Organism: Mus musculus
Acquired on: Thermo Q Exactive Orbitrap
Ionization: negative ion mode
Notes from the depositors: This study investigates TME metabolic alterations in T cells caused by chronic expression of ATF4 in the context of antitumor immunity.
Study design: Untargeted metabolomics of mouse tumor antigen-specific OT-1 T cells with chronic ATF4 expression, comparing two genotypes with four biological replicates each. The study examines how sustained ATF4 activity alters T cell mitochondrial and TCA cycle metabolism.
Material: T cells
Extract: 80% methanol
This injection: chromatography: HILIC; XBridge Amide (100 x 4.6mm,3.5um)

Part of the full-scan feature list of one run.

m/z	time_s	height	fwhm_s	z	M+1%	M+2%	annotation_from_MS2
122.0247	1260	1.3e6	9	-	-	-	C6H4NO2-
141.0169	1263	3.0e6	17	-	-	-
115.0400	1265	8.1e5	16	-	-	-	C5H7O3-
89.0246	1270	4.3e7	7	1	0	-
60.0170	1274	1.6e6	21	-	-	-
122.0247	1274	1.3e6	14	-	-	-	C6H4NO2-
115.0400	1274	8.0e5	26	-	-	-	C5H7O3-
89.0246	1275	4.3e7	19	-	-	-
89.0246	1277	4.3e7	10	-	-	-
60.0171	1281	1.5e6	7	-	-	-
96.9696	1281	1.3e6	17	-	-	-
122.0247	1282	1.2e6	7	-	-	-
131.0904	1282	1.0e6	19	-	-	-
141.0169	1284	2.6e6	12	-	-	-
89.0247	1288	4.0e7	9	-	-	-
141.0169	1291	2.7e6	16	-	-	-
130.0591	1291	7.3e5	10	-	-	-
116.0717	1298	6.1e6	187	-	-	-	C5H10NO2-
122.0247	1298	1.2e6	16	-	-	-	C6H4NO2-
131.0905	1298	9.3e5	10	-	-	-
115.0400	1298	7.8e5	26	-	-	-	C5H7O3-
103.0399	1298	6.4e5	43	-	-	-	C4H7O3-
60.0170	1301	1.6e6	5	-	-	-
141.0169	1307	2.6e6	9	-	-	-
60.0170	1307	1.5e6	7	1	1	-
96.9696	1308	1.3e6	12	-	-	-
89.0246	1320	3.5e7	28	-	-	-	C3H5O3-
141.0169	1320	2.6e6	38	-	-	-
128.0353	1320	2.1e6	106	-	-	-
60.0170	1320	1.6e6	37	-	-	-
96.9696	1320	1.2e6	10	1	1	-
121.0294	1324	2.2e6	42	-	-	-
130.0591	1329	6.3e5	26	-	-	-
131.0907	1329	6.0e5	17	-	-	-
60.0171	1350	1.4e6	11	-	-	-
96.9696	1350	1.2e6	14	-	-	-
90.0279	1350	9.0e5	14	-	-	-
89.0246	1352	2.7e7	9	1	0	-
89.0247	1357	2.5e7	7	1	0	-
141.0169	1359	2.6e6	18	-	-	-
